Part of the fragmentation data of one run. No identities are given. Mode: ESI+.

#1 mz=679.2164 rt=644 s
[677.4042,0.376], [676.4519,0.029], [675.9381,0.050], [675.4714,0.043], [664.4688,0.043],
[663.4435,0.072], [631.4080,0.041], [551.3257,0.050], [495.2636,0.038], [439.1956,0.045],
[401.2644,0.034], [367.1702,0.022], [366.1387,0.252], [366.0852,0.024], [365.1360,1.000],
[357.8989,0.024], [338.1093,0.046], [338.0817,0.033], [337.1038,0.471], [337.0570,0.049],
[233.9259,0.022], [216.9369,0.024]

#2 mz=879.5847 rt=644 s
[879.5889,1.000], [877.9976,0.121], [877.9417,0.470], [877.5851,0.176], [877.1752,0.183],
[876.6219,0.315], [875.0876,0.131], [861.9377,0.149], [861.6022,0.156], [861.2556,0.239],
[860.9288,0.336], [848.6105,0.145], [821.8909,0.183], [814.6947,0.125], [586.0691,0.121],
[561.0411,0.159], [521.6774,0.138], [341.1918,0.180], [337.0959,0.166], [217.0986,0.131],
[171.0944,0.121], [87.0438,0.277]

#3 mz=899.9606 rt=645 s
[899.9574,1.000], [898.2937,0.106], [897.9744,0.150], [897.6075,0.060], [896.9905,0.060],
[896.2765,0.052], [879.6011,0.071], [878.5990,0.060], [853.5750,0.062], [850.0873,0.061],
[849.5672,0.053], [702.3737,0.051], [699.4780,0.052], [621.4131,0.065], [560.5175,0.069],
[559.5154,0.125], [554.8752,0.053], [545.3832,0.052], [525.3566,0.092], [505.3543,0.051],
[117.0910,0.082], [87.0442,0.111]

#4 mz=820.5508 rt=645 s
[820.5608,1.000], [818.8954,0.313], [818.5757,0.486], [818.4813,0.249], [817.5588,0.238],
[817.0776,0.713], [816.5623,0.546], [803.5424,0.265], [438.2976,0.216], [343.2867,0.205],
[337.0995,0.335], [314.2137,0.238], [296.1839,0.211], [295.8652,0.200], [287.1811,0.205],
[258.1848,0.200], [200.1104,0.194], [197.1160,0.249], [175.1305,0.254], [122.9276,0.216],
[117.0863,0.308], [87.0438,0.276]

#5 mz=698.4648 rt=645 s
[696.7388,0.671], [696.4675,0.876], [695.7161,0.808], [695.4852,1.000], [681.2103,0.781],
[680.9963,0.479], [680.4637,0.849], [615.9660,0.466], [614.2684,0.575], [561.5381,0.521],
[560.5248,0.521], [559.5052,0.466], [533.3234,0.548], [496.3448,0.548], [438.2350,0.507],
[338.1170,0.781], [337.1107,0.616], [305.2218,0.657], [267.1810,0.507], [226.9519,0.808],
[87.0435,0.671], [81.0335,0.575]

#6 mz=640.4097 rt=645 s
[640.4112,1.000], [638.4378,0.131], [637.5174,0.086], [637.0691,0.103], [615.4612,0.092],
[581.0145,0.083], [577.4740,0.100], [505.1318,0.117], [337.1034,0.275], [311.3020,0.128],
[284.2647,0.128], [283.2596,0.272], [273.1893,0.092], [227.9580,0.094], [206.1426,0.139],
[203.1315,0.081], [175.1273,0.183], [157.1224,0.108], [117.0836,0.092], [107.9703,0.106],
[101.0693,0.197], [90.9766,0.092]

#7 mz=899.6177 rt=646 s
[899.6206,1.000], [897.9523,0.132], [897.2985,0.133], [895.9418,0.104], [795.5472,0.080],
[793.5497,0.078], [758.0271,0.078], [738.5132,0.102], [737.4978,0.080], [622.4067,0.073],
[560.4954,0.083], [559.5138,0.095], [554.3833,0.121], [497.3632,0.083], [467.3032,0.075],
[438.2794,0.085], [365.1325,0.078], [291.2263,0.092], [209.1221,0.068], [186.1220,0.069],
[157.1225,0.159], [87.0452,0.081]

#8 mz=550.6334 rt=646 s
[550.6290,1.000], [547.3483,0.028], [537.4997,0.029], [530.3678,0.029], [525.9114,0.024],
[524.9193,0.024], [524.3018,0.023], [506.9897,0.035], [482.9607,0.029], [407.0956,0.028],
[385.0184,0.020], [355.0717,0.021], [320.1749,0.037], [319.1621,0.027], [300.1393,0.031],
[299.3502,0.020], [298.3503,0.034], [296.3436,0.023], [293.1285,0.030], [90.9764,0.020],
[87.0404,0.046], [81.0306,0.020]

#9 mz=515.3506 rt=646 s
[515.3555,1.000], [513.4200,0.034], [513.3766,0.065], [513.2294,0.053], [512.5071,0.077],
[498.4178,0.037], [472.8486,0.046], [469.3169,0.058], [445.1812,0.041], [427.2789,0.044],
[412.3576,0.043], [405.4644,0.060], [381.0154,0.034], [371.1634,0.044], [356.9706,0.061],
[337.1009,0.085], [284.0869,0.043], [244.9997,0.039], [208.9652,0.036], [165.0836,0.041],
[158.9620,0.041], [132.9861,0.070]

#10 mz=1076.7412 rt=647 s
[1076.7301,1.000], [1075.1062,0.046], [1074.7456,0.152], [1074.2578,0.290], [1073.7483,0.297],
[1073.6792,0.048], [1073.2601,0.208], [1071.5985,0.053], [1054.2401,0.080], [1053.3126,0.060],
[1053.2233,0.104], [1052.7358,0.089], [1030.4802,0.045], [1024.6387,0.048], [993.4700,0.051],
[803.0906,0.049], [563.8351,0.055], [341.2025,0.052], [228.1321,0.052], [203.1291,0.073],
[101.0954,0.060], [87.0441,0.193]

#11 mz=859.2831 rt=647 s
[859.2722,1.000], [857.6367,0.269], [856.2206,0.285], [855.0765,0.275], [853.9533,0.264],
[757.5278,0.383], [720.4969,0.243], [699.4791,0.254], [679.4775,0.264], [612.4182,0.295],
[584.8906,0.243], [584.4043,0.300], [583.8948,0.347], [554.3679,0.316], [525.3542,0.352],
[496.8310,0.347], [496.3334,0.461], [467.3014,0.269], [409.2664,0.389], [313.1990,0.264],
[175.1338,0.404], [99.0794,0.316]

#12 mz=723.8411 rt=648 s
[723.8366,0.935], [721.8423,0.101], [721.5010,0.230], [720.9897,0.090], [720.4578,0.099],
[686.4391,0.527], [685.4365,1.000], [371.2461,0.089], [337.1067,0.104], [305.8658,0.193],
[287.1859,0.107], [257.1579,0.086], [233.1808,0.099], [215.1454,0.125], [203.1256,0.126],
[175.1317,0.230], [157.1034,0.106], [117.0901,0.148], [88.0497,0.099], [87.0442,0.374],
[81.0309,0.211]

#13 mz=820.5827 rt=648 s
[820.5728,1.000], [819.0684,0.212], [818.9091,0.513], [818.5875,0.570], [817.8002,0.218],
[817.5668,0.430], [817.0612,0.264], [816.5685,0.751], [816.0584,0.352], [803.5489,0.228],
[802.9042,0.244], [787.5703,0.212], [786.5318,0.192], [750.5116,0.223], [737.5176,0.249],
[714.9742,0.228], [568.3820,0.212], [350.9115,0.197], [258.1601,0.456], [203.1284,0.306],
[99.0816,0.363], [87.0435,0.337]

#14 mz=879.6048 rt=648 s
[879.5931,1.000], [877.9462,0.265], [877.2359,0.147], [876.9802,0.180], [876.7316,0.163],
[876.6094,0.298], [864.2163,0.155], [861.9366,0.171], [861.5985,0.228], [861.2681,0.261],
[860.9512,0.200], [850.3211,0.163], [828.5621,0.135], [823.2360,0.135], [821.5599,0.175],
[821.0798,0.135], [771.4453,0.143], [641.4422,0.159], [388.2874,0.135], [285.1942,0.171],
[203.1179,0.204], [175.1318,0.139]

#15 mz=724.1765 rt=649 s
[724.1706,0.298], [722.5094,0.134], [722.1876,0.081], [721.5079,0.129], [720.5020,0.091],
[687.4461,0.077], [686.4423,0.310], [685.4376,1.000], [338.1102,0.095], [337.1069,0.075],
[291.2124,0.074], [267.1790,0.086], [233.1751,0.086], [215.1403,0.081], [215.1285,0.078],
[203.1290,0.196], [200.1235,0.135], [187.1252,0.073], [186.1254,0.086], [117.0909,0.157],
[99.0782,0.096], [87.0439,0.313]

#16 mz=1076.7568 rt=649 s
[1075.2299,0.223], [1074.7737,0.430], [1074.2515,1.000], [1073.7539,0.471], [1073.2438,0.727],
[1068.5068,0.128], [1053.7106,0.149], [1053.2081,0.198], [1052.7139,0.376], [1024.8152,0.116],
[1020.0056,0.124], [989.1543,0.128], [966.8293,0.120], [958.3102,0.132], [726.1479,0.116],
[649.4100,0.128], [355.2443,0.124], [337.0885,0.120], [255.1418,0.128], [229.1402,0.145],
[117.0913,0.252], [87.0451,0.322]

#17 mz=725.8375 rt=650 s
[725.8312,1.000], [724.2564,0.054], [724.1733,0.266], [724.0100,0.059], [723.8306,0.157],
[723.4997,0.160], [723.1696,0.216], [718.5026,0.064], [709.4781,0.048], [686.4365,0.210],
[685.4350,0.466], [487.3253,0.063], [287.1834,0.073], [233.1743,0.051], [215.1396,0.052],
[186.1245,0.051], [175.1301,0.049], [157.1060,0.065], [117.0902,0.133], [101.0944,0.053],
[87.0435,0.116], [81.0319,0.072]

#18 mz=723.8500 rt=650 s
[723.8428,0.590], [721.5912,0.163], [721.5121,0.305], [720.9485,0.122], [686.4426,0.639],
[685.4325,1.000], [685.3735,0.122], [664.4561,0.138], [337.1008,0.144], [295.8477,0.138],
[287.1865,0.159], [258.1612,0.126], [257.1602,0.126], [256.1582,0.122], [233.1677,0.198],
[226.9503,0.130], [215.1428,0.214], [186.1222,0.233], [175.1329,0.186], [117.0913,0.268],
[87.0427,0.142], [81.0311,0.202]

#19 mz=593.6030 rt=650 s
[593.6013,0.388], [591.0254,0.049], [590.7376,0.038], [590.6129,0.045], [590.3986,0.050],
[576.6137,0.039], [545.3014,0.048], [478.9265,0.042], [457.3891,0.041], [337.1010,0.039],
[327.3427,0.087], [311.3195,0.158], [310.3105,1.000], [309.3255,0.070], [309.2491,0.053],
[282.2782,0.056], [252.8739,0.039], [142.9354,0.045], [139.0379,0.055], [138.9451,0.038],
[121.1000,0.048], [101.0984,0.043]

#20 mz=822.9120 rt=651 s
[822.9021,1.000], [821.2333,0.168], [821.0600,0.163], [820.9015,0.238], [820.5837,0.421],
[820.2276,0.235], [819.8952,0.096], [815.5854,0.109], [811.0969,0.116], [807.9080,0.098],
[802.5379,0.124], [801.0024,0.109], [757.6744,0.145], [749.6705,0.106], [627.1053,0.088],
[615.5820,0.186], [554.3749,0.088], [417.2454,0.093], [337.1004,0.111], [251.2030,0.088],
[158.9653,0.088], [87.0452,0.338]

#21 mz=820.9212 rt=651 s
[819.0777,0.417], [818.9008,0.521], [818.5814,0.458], [818.0787,0.427], [817.5967,0.469],
[817.0596,1.000], [816.5548,0.417], [806.5473,0.583], [794.9443,0.500], [787.5400,0.510],
[785.5191,0.760], [778.5358,0.427], [767.5330,0.417], [737.5154,0.448], [615.5856,0.469],
[473.3181,0.437], [381.2725,0.448], [226.9545,0.406], [203.1297,0.479], [186.1229,0.406],
[117.0929,0.552], [87.0451,0.625]

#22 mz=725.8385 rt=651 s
[725.8339,1.000], [724.2480,0.030], [724.1782,0.119], [723.9835,0.028], [723.8400,0.100],
[723.4985,0.098], [723.1586,0.065], [722.5212,0.042], [719.1754,0.028], [687.4479,0.038],
[686.4437,0.139], [685.4417,0.266], [331.2246,0.028], [273.1907,0.034], [244.1683,0.054],
[233.1754,0.028], [215.1424,0.056], [175.1341,0.044], [118.0956,0.028], [117.0930,0.055],
[99.0800,0.046], [87.0442,0.057]

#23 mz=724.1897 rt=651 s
[722.5055,0.094], [721.5498,0.082], [721.5005,0.110], [721.4611,0.079], [718.8490,0.106],
[687.4464,0.110], [686.4367,0.365], [685.4383,1.000], [681.4227,0.077], [632.8966,0.088],
[487.3418,0.080], [305.8674,0.085], [287.1847,0.083], [247.8234,0.080], [244.1625,0.082],
[226.9568,0.098], [215.1470,0.165], [175.1336,0.109], [117.0919,0.189], [101.0730,0.088],
[87.0449,0.140], [81.0313,0.129]

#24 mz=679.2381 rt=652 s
[677.4771,0.036], [677.4130,0.281], [676.9547,0.036], [676.4573,0.022], [676.3479,0.027],
[675.9422,0.030], [664.4525,0.031], [663.4780,0.032], [663.4304,0.020], [635.3746,0.020],
[631.4125,0.035], [615.5771,0.031], [496.3427,0.025], [383.1397,0.030], [367.1362,0.026],
[366.1404,0.360], [365.1355,1.000], [365.0774,0.041], [338.1102,0.123], [337.1057,0.524],
[327.0717,0.027], [226.9501,0.031]

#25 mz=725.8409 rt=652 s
[725.8327,1.000], [724.2599,0.060], [724.1771,0.102], [724.1266,0.039], [723.9958,0.031],
[723.8265,0.081], [723.6161,0.050], [723.4832,0.063], [723.1505,0.039], [705.4720,0.035],
[687.4385,0.042], [686.4415,0.081], [685.4352,0.379], [302.2073,0.037], [247.8251,0.033],
[215.1459,0.036], [186.1204,0.044], [176.1384,0.035], [175.1336,0.042], [117.0909,0.093],
[87.0432,0.149], [81.0294,0.035]

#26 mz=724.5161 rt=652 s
[724.5140,0.315], [722.5344,0.115], [721.4926,0.185], [717.5679,0.088], [709.8207,0.082],
[687.4368,0.129], [686.4407,0.391], [685.4368,1.000], [663.4693,0.082], [475.2853,0.091],
[395.1931,0.083], [337.1101,0.078], [306.2042,0.091], [305.8659,0.082], [267.1740,0.091],
[233.1758,0.158], [186.1210,0.165], [175.1287,0.158], [117.0903,0.175], [101.0933,0.086],
[81.0324,0.092]

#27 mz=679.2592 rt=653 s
[677.6313,0.037], [677.4105,0.277], [677.3111,0.040], [676.4380,0.045], [675.9485,0.041],
[663.4584,0.100], [639.0079,0.023], [632.4065,0.046], [615.5590,0.032], [607.3812,0.028],
[551.3361,0.028], [534.3250,0.030], [481.3142,0.023], [439.2024,0.042], [367.1426,0.052],
[366.1408,0.198], [365.1360,1.000], [338.1113,0.108], [337.1051,0.534], [337.0591,0.032],
[226.9495,0.048], [117.0915,0.042]

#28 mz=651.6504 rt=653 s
[649.7924,0.027], [649.4376,0.035], [649.1149,0.034], [648.7838,0.053], [648.4465,0.076],
[648.1088,0.023], [554.8842,0.027], [339.1126,0.025], [338.1064,0.218], [337.1053,1.000],
[337.0236,0.024], [307.7065,0.043], [306.2103,0.034], [283.2680,0.020], [90.9748,0.022]

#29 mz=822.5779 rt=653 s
[821.0462,0.192], [820.9246,0.460], [820.5754,1.000], [820.5073,0.105], [820.2343,0.384],
[819.9143,0.281], [819.5920,0.128], [819.2419,0.137], [818.9173,0.192], [790.9216,0.121],
[786.5402,0.094], [698.4863,0.092], [635.4688,0.096], [616.5823,0.105], [561.7559,0.110],
[438.2834,0.130], [233.1719,0.110], [226.9518,0.130], [101.0688,0.119], [90.9755,0.117],
[87.0428,0.206], [81.0316,0.096]

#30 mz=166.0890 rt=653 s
[149.0916,0.040], [125.1090,0.035], [125.0902,0.080], [125.0677,0.133], [124.0873,1.000],
[123.0783,0.040], [107.0575,0.045], [84.0424,0.054], [83.0597,0.038]

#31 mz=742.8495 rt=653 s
[742.8477,1.000], [741.2880,0.371], [739.7846,0.314], [739.6013,0.306], [739.5015,0.847],
[725.7268,0.314], [725.5023,0.298], [703.4428,0.339], [679.6572,0.331], [533.3246,0.298],
[475.5723,0.290], [407.3339,0.282], [377.2818,0.282], [366.1420,0.323], [327.7458,0.274],
[317.2107,0.444], [267.1945,0.306], [240.8578,0.306], [200.1196,0.629], [186.1279,0.274],
[170.0658,0.298], [87.0453,0.363]

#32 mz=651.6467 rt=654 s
[649.4249,0.043], [649.1036,0.038], [648.7745,0.065], [648.4596,0.026], [339.1164,0.038],
[338.1067,0.177], [337.1037,1.000], [117.0875,0.024]

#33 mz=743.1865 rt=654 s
[741.5114,1.000], [741.1343,0.288], [740.6061,0.379], [740.4797,0.311], [740.0095,0.265],
[739.4659,0.273], [725.8336,0.318], [655.9340,0.250], [625.4265,0.288], [604.9540,0.250],
[545.3891,0.250], [411.9414,0.258], [321.9916,0.258], [319.2145,0.402], [233.1640,0.394],
[229.1438,0.447], [200.1218,0.576], [191.1806,0.250], [191.0355,0.318], [175.1323,0.356],
[117.0949,0.295], [87.0446,0.341]

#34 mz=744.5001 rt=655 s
[744.4986,1.000], [742.8400,0.309], [742.5071,0.236], [742.4625,0.105], [727.8987,0.070],
[726.1694,0.144], [725.8388,0.354], [725.4863,0.144], [724.2352,0.092], [719.4906,0.108],
[701.4839,0.081], [628.3885,0.079], [431.2495,0.079], [428.9592,0.099], [371.2350,0.117],
[345.2267,0.074], [287.1823,0.079], [229.1391,0.107], [226.9514,0.087], [157.1234,0.079],
[117.0893,0.134], [87.0437,0.227]

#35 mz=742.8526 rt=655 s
[740.5929,0.417], [740.5089,0.479], [739.8591,0.385], [739.2859,0.406], [709.7475,0.375],
[684.4435,0.479], [670.4572,0.417], [481.2987,0.333], [417.2609,0.354], [393.2343,0.375],
[375.1836,0.375], [337.1029,0.604], [296.1903,0.770], [295.8573,0.510], [229.1389,0.375],
[226.9419,0.375], [215.1408,0.333], [211.0941,0.333], [186.1220,0.448], [175.0710,0.385],
[108.0871,0.333], [87.0434,1.000]

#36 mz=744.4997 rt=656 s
[744.4963,1.000], [742.9440,0.047], [742.8488,0.320], [742.7706,0.037], [742.5270,0.154],
[742.3354,0.048], [741.9896,0.072], [725.8152,0.108], [725.7465,0.037], [725.5025,0.061],
[713.7947,0.044], [713.5040,0.037], [677.4169,0.039], [637.5712,0.045], [617.9139,0.036],
[527.6475,0.038], [457.3026,0.039], [439.2547,0.037], [430.9125,0.056], [226.9464,0.084],
[101.0697,0.037], [87.0420,0.054]

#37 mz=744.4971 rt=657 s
[744.5010,1.000], [742.8512,0.301], [742.5032,0.269], [741.9951,0.103], [741.6776,0.075],
[741.1747,0.081], [727.8506,0.059], [725.8254,0.242], [725.4978,0.154], [694.2659,0.057],
[495.3485,0.060], [429.2849,0.063], [422.9700,0.060], [352.2576,0.084], [337.0973,0.101],
[287.1793,0.071], [258.1537,0.081], [229.1416,0.076], [117.0858,0.063], [87.0435,0.407]

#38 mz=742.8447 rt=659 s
[742.8449,1.000], [741.1935,0.235], [729.8285,0.180], [725.5090,0.141], [712.9754,0.173],
[710.6002,0.196], [417.2526,0.177], [386.9954,0.145], [258.1649,0.247], [229.1471,0.208],
[218.9249,0.145], [215.1534,0.149], [203.1328,0.227], [197.1264,0.145], [145.0842,0.188],
[87.0430,0.569], [81.0333,0.204]

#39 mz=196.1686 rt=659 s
[196.1712,1.000], [156.1478,0.056], [155.1643,0.071], [155.1426,0.289], [154.1601,0.127],
[142.0892,0.042], [125.0723,0.054], [108.8886,0.042], [99.0786,0.127], [95.0883,0.054],
[85.0650,0.259], [79.0528,0.052]

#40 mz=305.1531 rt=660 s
[305.1550,1.000], [303.1801,0.023], [303.1383,0.054], [303.1047,0.048], [238.9542,0.029],
[221.1074,0.037], [213.2395,0.043], [212.2368,0.030], [191.0645,0.022], [113.0549,0.022],
[91.0556,0.035], [80.0491,0.032]

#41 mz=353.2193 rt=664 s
[314.7598,0.051], [313.8512,0.044], [313.2039,0.036], [312.8657,0.036], [310.0301,0.034],
[308.8593,0.035], [306.8663,0.040], [305.8621,0.048], [290.8948,0.049], [288.9007,0.043],
[271.1653,0.051], [270.8957,0.034], [233.9019,0.036], [231.1420,0.117], [230.1389,1.000],
[229.7729,0.045], [223.8806,0.043], [189.1091,0.040], [173.0912,0.038], [148.0869,0.142],
[146.0163,0.032], [124.0847,0.060]

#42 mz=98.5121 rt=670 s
[97.0091,0.122], [96.0099,0.517], [95.0109,0.058], [94.1303,0.031], [90.9701,0.026],
[90.9485,0.055], [88.0043,0.069], [87.0040,1.000], [86.0066,0.060], [80.9729,0.068],
[78.9983,0.031]

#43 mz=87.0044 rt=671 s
[87.0045,1.000], [78.0006,0.046]

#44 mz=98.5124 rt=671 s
[97.0098,0.323], [96.9894,0.030], [96.0095,1.000], [95.0111,0.048], [90.9468,0.089],
[89.0022,0.040], [88.0031,0.043], [87.0041,0.653], [86.9217,0.048], [86.0035,0.036],
[82.9919,0.050], [80.9737,0.082], [77.9923,0.041]

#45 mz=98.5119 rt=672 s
[97.0093,0.271], [96.0095,0.680], [95.9064,0.042], [95.0146,0.031], [90.9484,0.091],
[88.0042,0.133], [87.0035,1.000], [86.0051,0.093], [81.9374,0.040], [80.9747,0.127],
[79.0024,0.053], [77.9957,0.069]

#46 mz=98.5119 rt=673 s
[97.0079,0.092], [96.0084,0.695], [90.9454,0.099], [90.0080,0.038], [88.0055,0.100],
[87.0045,1.000], [86.0028,0.063], [77.9985,0.098], [74.9385,0.022]

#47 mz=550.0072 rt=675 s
[538.4940,0.055], [537.0062,0.102], [536.9582,0.057], [529.5121,0.082], [527.9941,0.168],
[527.4889,0.216], [526.9940,1.000], [525.9922,0.117], [482.7335,0.060], [478.9490,0.061],
[475.7545,0.061], [470.9889,0.125], [411.0371,0.057], [248.9162,0.092], [247.9331,0.194],
[229.9240,0.064], [175.9906,0.067], [173.9888,0.064], [157.0852,0.058], [134.9734,0.071],
[133.9696,0.418], [115.9616,0.206]

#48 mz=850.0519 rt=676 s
[850.0518,0.335], [809.0019,0.176], [807.9979,1.000], [807.9420,0.120], [806.2271,0.086],
[790.1965,0.061], [778.9780,0.084], [773.0565,0.067], [750.6140,0.067], [738.2596,0.057],
[727.4312,0.057], [724.5812,0.082], [707.8753,0.061], [675.9778,0.161], [638.7670,0.061],
[431.9464,0.071], [337.7246,0.057], [248.9253,0.055], [236.9877,0.073], [185.9467,0.059],
[105.0333,0.149], [97.9687,0.067]

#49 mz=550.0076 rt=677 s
[538.9964,0.067], [538.5026,0.058], [537.0141,0.074], [528.9943,0.072], [528.4949,0.146],
[527.9951,0.093], [527.5020,0.184], [527.4011,0.063], [526.9913,1.000], [526.5111,0.106],
[525.9974,0.081], [517.9205,0.049], [509.2462,0.078], [499.4626,0.053], [481.4954,0.056],
[478.8988,0.050], [453.7311,0.051], [343.1151,0.058], [321.9296,0.093], [256.9648,0.065],
[133.9693,0.295], [115.9573,0.323]

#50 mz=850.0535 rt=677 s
[844.6592,0.044], [817.6496,0.051], [809.0015,0.231], [807.9961,1.000], [798.4123,0.058],
[750.5902,0.041], [739.3707,0.046], [712.5963,0.052], [675.9875,0.049], [664.4200,0.052],
[661.1194,0.049], [543.9560,0.092], [473.7458,0.043], [359.9450,0.109], [336.1859,0.044],
[326.3442,0.047], [321.9617,0.047], [253.0345,0.046], [249.8949,0.047], [175.9884,0.088],
[155.0026,0.041], [105.0349,0.074]

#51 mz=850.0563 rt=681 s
[850.0515,0.498], [836.6262,0.072], [809.0032,0.294], [808.0004,1.000], [773.5770,0.081],
[771.8445,0.065], [723.5935,0.065], [693.9896,0.058], [675.9795,0.121], [655.9812,0.146],
[654.6326,0.058], [649.4259,0.090], [629.3033,0.092], [543.9548,0.099], [523.9537,0.112],
[370.9856,0.090], [321.9327,0.063], [320.9213,0.074], [319.9346,0.135], [315.9471,0.061],
[248.9122,0.072], [125.0772,0.061]

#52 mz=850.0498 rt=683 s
[850.0372,0.338], [828.3293,0.071], [809.9935,0.060], [809.0058,0.228], [808.9070,0.050],
[807.9949,1.000], [807.8702,0.063], [797.6544,0.048], [797.3198,0.050], [675.9740,0.084],
[671.2321,0.067], [655.9805,0.091], [614.6104,0.063], [584.9847,0.047], [563.9432,0.073],
[469.9604,0.052], [433.0873,0.058], [369.9116,0.063], [320.9201,0.048], [246.9128,0.048],
[221.9459,0.047], [105.0344,0.056]

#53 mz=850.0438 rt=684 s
[850.0513,0.421], [809.0087,0.222], [808.0032,1.000], [794.0044,0.048], [789.9922,0.039],
[788.3193,0.048], [766.6705,0.064], [755.6589,0.042], [675.9881,0.081], [656.9894,0.043],
[622.2114,0.043], [544.9645,0.042], [543.9564,0.053], [536.7397,0.039], [489.2035,0.042],
[475.7090,0.040], [471.9611,0.051], [460.9812,0.042], [451.9527,0.066], [246.9255,0.047],
[245.9363,0.079], [99.0422,0.035]

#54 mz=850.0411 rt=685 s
[850.0529,0.322], [808.9992,0.184], [807.9985,1.000], [807.8924,0.050], [807.8177,0.043],
[807.6351,0.036], [712.6205,0.041], [694.0004,0.046], [682.6005,0.055], [675.9794,0.068],
[655.9777,0.043], [644.6104,0.036], [543.9499,0.052], [523.9578,0.041], [510.7162,0.040],
[480.9929,0.036], [319.9075,0.043], [317.9376,0.049], [250.9163,0.046], [246.9185,0.035],
[236.9561,0.059], [175.9793,0.081]

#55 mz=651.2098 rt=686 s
[635.5675,0.075], [607.7030,0.073], [603.5859,0.070], [603.3142,0.073], [593.6569,0.081],
[525.7877,0.064], [516.6821,0.084], [505.8486,0.098], [438.7940,0.073], [405.1159,0.078],
[404.9965,0.064], [354.7800,0.073], [339.1065,0.156], [338.1058,0.109], [337.1017,1.000],
[337.0627,0.070], [337.0331,0.087], [324.8459,0.064], [238.9991,0.064], [225.1528,0.087],
[150.0619,0.078], [149.0653,0.073]

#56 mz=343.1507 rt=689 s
[338.8636,0.039], [321.9193,0.032], [319.3529,0.029], [318.8923,0.047], [312.3725,0.046],
[309.3472,0.032], [304.7893,0.026], [303.8063,0.039], [300.8929,0.026], [296.8654,0.029],
[295.8473,0.054], [272.8694,0.033], [251.8714,0.028], [219.8634,0.029], [188.9262,0.031],
[169.9780,0.027], [165.0835,0.027], [164.0785,0.113], [163.0750,1.000], [136.9520,0.026],
[116.9974,0.031], [105.0334,0.424]

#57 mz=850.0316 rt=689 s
[817.4717,0.034], [809.0123,0.087], [808.0001,1.000], [807.8625,0.053], [713.4126,0.033],
[684.1443,0.044], [675.9755,0.114], [650.6537,0.034], [636.6590,0.033], [594.7214,0.037],
[583.9697,0.058], [563.9810,0.057], [543.9631,0.056], [541.9694,0.041], [377.0422,0.032],
[362.9972,0.064], [359.9363,0.040], [328.9778,0.057], [299.9299,0.066], [245.9397,0.066],
[216.9574,0.056], [173.0968,0.030]

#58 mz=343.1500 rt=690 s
[336.3711,0.026], [318.8781,0.031], [315.0414,0.021], [309.3594,0.038], [307.9427,0.029],
[294.8561,0.021], [272.0144,0.024], [269.8499,0.022], [256.8839,0.039], [239.9514,0.021],
[234.9228,0.022], [188.9325,0.023], [177.0919,0.021], [164.9945,0.023], [164.0792,0.115],
[163.0742,1.000], [158.9879,0.035], [149.0567,0.038], [105.0317,0.136], [100.9861,0.026]

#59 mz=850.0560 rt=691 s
[850.0449,0.275], [809.0046,0.230], [808.0018,1.000], [782.3015,0.047], [693.9919,0.078],
[675.9790,0.098], [675.5013,0.046], [643.6412,0.049], [583.9838,0.059], [543.9669,0.066],
[515.9861,0.054], [490.7207,0.056], [431.9419,0.049], [428.7388,0.047], [368.9764,0.091],
[359.9440,0.044], [299.9288,0.064], [246.9195,0.105], [245.9377,0.076], [216.9440,0.049],
[167.9464,0.044], [105.0364,0.044]

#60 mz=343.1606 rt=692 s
[341.2761,0.025], [341.2042,0.023], [340.9117,0.028], [318.8671,0.026], [318.8455,0.024],
[297.8642,0.022], [287.3466,0.030], [286.8437,0.028], [283.0230,0.028], [256.9363,0.026],
[256.8877,0.027], [222.1296,0.021], [164.0762,0.114], [163.0751,1.000], [163.0081,0.028],
[149.0471,0.030], [118.9256,0.025], [106.0362,0.039], [105.0329,0.114]

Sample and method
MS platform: maXis
Sample: run type: blank
Project: Danone fermentation study
